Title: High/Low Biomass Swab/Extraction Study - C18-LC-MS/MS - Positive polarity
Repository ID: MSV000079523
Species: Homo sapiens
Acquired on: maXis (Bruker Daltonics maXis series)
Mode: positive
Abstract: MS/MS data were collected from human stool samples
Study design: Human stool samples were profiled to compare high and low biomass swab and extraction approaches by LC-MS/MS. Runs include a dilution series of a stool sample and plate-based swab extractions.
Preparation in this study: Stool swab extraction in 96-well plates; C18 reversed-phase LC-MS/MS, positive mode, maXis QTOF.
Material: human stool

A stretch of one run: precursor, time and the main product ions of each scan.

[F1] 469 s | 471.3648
large (over 25%): 471.3657. medium (5 to 25%): 469.3754, 175.0575, 329.1621, 375.2018, 431.2731, 441.3312, 210.9305, 271.1159, 295.9026, 326.2360, 250.1729, 287.1649, 311.1245, 414.9239, 124.1185, 170.0821, 254.1021.

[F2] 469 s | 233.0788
large (over 25%): 233.0787, 172.0967. medium (5 to 25%): 87.0443, 148.0856, 173.1029, 112.0736, 217.1317, 165.1172, 173.1286, 176.1008, 88.0478, 190.9025, 124.0875, 192.1407, 109.9319, 204.1227, 158.0788, 181.0102.

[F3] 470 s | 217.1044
large (over 25%): 217.1052. medium (5 to 25%): 97.9906, 178.0904, 174.1328, 87.0451, 112.9690, 158.0776, 156.8887, 80.9473, 115.9683, 177.0916, 85.9799, 116.0004, 176.1087, 192.0746.

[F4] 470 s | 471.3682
large (over 25%): 471.3666, 469.3670, 292.0914, 254.1013, 267.1726. medium (5 to 25%): 397.8946, 262.1141, 332.2534, 186.1147, 237.1060, 279.8938, 376.1884, 469.4058, 346.2451, 345.7421, 469.3300, 138.9102, 258.1316.

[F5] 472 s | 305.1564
large (over 25%): 305.1552. medium (5 to 25%): 207.1419, 163.0264, 135.1007, 237.0754, 289.1427, 303.1418, 263.2258, 171.0819, 289.2712, 169.0518, 287.1212, 238.0744. small (up to 5%): 202.0657.

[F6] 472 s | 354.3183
large (over 25%): 331.3027, 313.2936, 354.3188, 99.0614, 176.1087, 101.0451, 143.0880, 131.0923, 184.1589, 331.2195, 332.3008, 333.3025, 103.0595, 98.1029, 79.0216, 117.0564, 165.1607, 323.1838.

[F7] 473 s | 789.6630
large (over 25%): 406.3276, 407.3304. medium (5 to 25%): 361.3193, 403.1908, 414.9038, 410.0906, 271.1488, 328.2143, 349.2669, 174.1696, 449.3619, 526.7408, 360.3221, 459.1418, 334.1007, 500.3764, 786.6974, 294.8879.

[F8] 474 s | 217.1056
large (over 25%): 217.1073, 123.1216, 200.1091, 188.1082, 80.9509, 172.1003, 135.0938, 118.9656, 189.1060, 175.0970, 158.0785, 151.9379. medium (5 to 25%): 115.9683, 135.0661, 175.1154, 181.0825, 100.9551, 95.0859.

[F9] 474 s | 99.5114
large (over 25%): 98.0044, 99.5131, 97.0032.

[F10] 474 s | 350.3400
large (over 25%): 350.3450, 231.1375, 165.1607, 268.1354, 306.3179, 97.1031, 203.1071, 212.2291, 308.3220, 179.1427, 265.1483, 237.1083, 268.1094, 307.3139, 219.0578, 242.1163, 225.1854, 308.2801.

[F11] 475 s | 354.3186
large (over 25%): 354.3192, 331.3017, 113.0785. medium (5 to 25%): 313.2907, 332.3057, 83.0918, 349.3316, 280.2699, 252.0729, 278.1537, 147.0849, 129.0891, 217.0810, 282.2672, 117.0757, 352.2606, 213.9734, 131.0641.

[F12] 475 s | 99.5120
large (over 25%): 99.5139, 83.0519. medium (5 to 25%): 88.1281.

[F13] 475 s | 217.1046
large (over 25%): 217.1075, 158.0833, 204.0546, 212.1972, 109.0997, 179.1108. medium (5 to 25%): 176.9488, 116.0454, 90.9784, 144.0632, 200.0782, 176.0824, 202.2099. small (up to 5%): 138.0282.

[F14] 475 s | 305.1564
large (over 25%): 305.1584, 165.9281, 235.0959, 246.1391, 188.1000, 138.9055. medium (5 to 25%): 172.0977, 232.0876, 303.1422, 269.1391, 101.0970, 221.9629, 210.8064, 137.0070, 303.2773, 249.1333, 299.8971, 301.9008.

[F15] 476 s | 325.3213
large (over 25%): 285.2781, 268.2820, 205.1979, 286.2965, 129.0936, 113.1330, 161.0676, 267.2702, 179.1800, 243.1817, 199.1737, 251.1174, 297.1935, 110.1030, 266.1013, 202.8635, 309.2338, 284.0303.

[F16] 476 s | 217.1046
large (over 25%): 217.1060. medium (5 to 25%): 201.1313, 116.0732, 158.0763, 173.1111, 202.1080, 176.9698, 161.0952, 200.0921.

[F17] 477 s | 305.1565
large (over 25%): 305.1553. medium (5 to 25%): 223.9905, 191.0893, 259.0843, 172.0976, 89.9855, 303.2459, 196.0629, 303.1421, 265.1421, 141.0507, 267.1563, 259.2571. small (up to 5%): 273.0475.

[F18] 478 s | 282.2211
large (over 25%): 282.2227, 179.1239. medium (5 to 25%): 85.1019, 208.0183, 265.2552, 111.0814, 122.1109, 157.1178, 247.2411, 220.1801, 141.1309, 223.2018, 211.1354, 97.1111, 197.9967, 210.1197, 197.0857, 163.0745.

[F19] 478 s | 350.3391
large (over 25%): 350.3397, 311.2435, 151.0909, 220.8621, 327.2349, 333.3013, 290.1779, 206.9501, 251.0635, 283.1193, 258.1217, 305.0418, 271.2401, 119.0761, 165.1631, 240.0939, 291.1236. medium (5 to 25%): 252.8434.

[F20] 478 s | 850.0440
large (over 25%): 808.0034, 207.1274, 154.0575, 349.9802, 673.9281, 808.2897, 125.9413, 543.9952, 259.2377, 463.2230, 676.0023, 173.1502, 477.2648, 647.4222, 184.0723, 307.1393, 419.3090, 388.9818.

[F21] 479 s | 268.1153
large (over 25%): 268.1147, 186.1118, 172.0972. medium (5 to 25%): 101.0615, 249.2240, 87.0463, 123.1170, 187.1167, 97.1049, 189.9997, 188.1298, 187.0814, 231.0950, 112.0747, 153.0893, 213.1451, 100.0779, 227.1376.

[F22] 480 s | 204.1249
large (over 25%): 204.1239, 148.0951, 130.0893, 101.0600, 164.0993, 115.8783, 187.0923, 183.1133. medium (5 to 25%): 162.9020, 133.9798, 102.0647, 163.0669, 161.9644, 175.0811, 165.0941.

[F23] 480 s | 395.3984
large (over 25%): 395.3985, 254.0994, 256.2470, 251.1581, 254.1286, 350.3486, 167.0696, 197.1304, 195.0702, 379.3684, 375.3248, 393.2148, 338.1098, 233.0759, 102.0306, 377.3343, 337.1198, 259.0938.

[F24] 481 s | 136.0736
large (over 25%): 136.0755, 94.0649. medium (5 to 25%): 117.9572, 86.9746.

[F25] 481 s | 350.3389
large (over 25%): 350.3399, 114.0896, 196.0544. medium (5 to 25%): 213.2119, 161.1053, 306.3246, 212.1015, 148.8801, 135.1168, 293.2614, 231.1343, 206.9330, 223.1165, 229.1949, 335.2789, 348.2715, 152.0971, 235.0835.

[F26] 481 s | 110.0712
large (over 25%): 110.0711, 99.0127.

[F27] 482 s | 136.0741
large (over 25%): 136.0740, 135.0868. medium (5 to 25%): 135.0059, 136.1070, 135.0683, 135.1076.

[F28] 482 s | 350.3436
large (over 25%): 350.3394, 345.2393, 142.1224, 195.1035, 220.1065, 114.0939, 175.1495, 303.2666, 321.3134, 179.1426, 222.8552, 163.0746, 173.8704, 89.0618, 305.3129, 238.0743, 316.3151, 241.0778.

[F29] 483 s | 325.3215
large (over 25%): 325.3239, 109.0975, 280.2131, 242.2460, 173.1005, 209.1698, 98.0693, 103.0957, 184.2100, 181.1332, 113.1318, 286.2834, 283.1127, 309.8877, 95.0839, 255.1407, 244.8804, 283.2666.

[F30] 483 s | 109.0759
large (over 25%): 109.0742, 98.5128. medium (5 to 25%): 98.0161.
